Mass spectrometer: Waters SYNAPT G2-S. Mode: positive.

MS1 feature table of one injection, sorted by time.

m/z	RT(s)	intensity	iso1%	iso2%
403.109	1130	1.8e2	-	-
503.331	1130	1.7e2	-	-
376.357	1131	3.5e2	-	-
240.232	1131	2.7e2	-	-
258.961	1131	2.6e2	-	-
505.104	1131	1.7e2	-	-
146.165	1132	2.9e2	-	-
327.379	1132	2.8e2	-	-
531.533	1132	2.7e2	-	-
489.314	1132	1.9e2	-	-
401.215	1134	4.4e2	-	-
783.150	1134	3.7e2	-	-
283.047	1134	2.6e2	-	-
804.240	1134	2.5e2	-	-
417.030	1134	2.4e2	-	-
294.928	1135	4.6e2	-	-
182.189	1135	4.5e2	-	-
633.114	1136	5.1e2	-	-
402.411	1136	4.8e2	-	-
376.928	1136	4.3e2	-	-
440.176	1136	3.2e2	-	-
266.997	1136	2.5e2	-	-
533.343	1136	2.0e2	-	-
497.229	1136	1.7e2	-	-
356.068	1137	4.1e2	-	-
787.225	1137	2.9e2	-	-
361.013	1137	1.8e2	-	-
429.240	1139	2.7e2	-	-
577.120	1139	2.1e2	-	-
788.893	1139	1.7e2	-	-
332.304	1139	1.7e2	-	-
836.244	1140	4.4e2	-	-
195.184	1140	2.0e2	-	-
496.953	1140	1.8e2	-	-
786.235	1141	2.5e2	-	-
346.343	1141	2.4e2	-	-
373.185	1141	2.0e2	-	-
354.940	1141	1.9e2	-	-
296.956	1141	1.7e2	-	-
763.220	1142	4.9e2	-	-
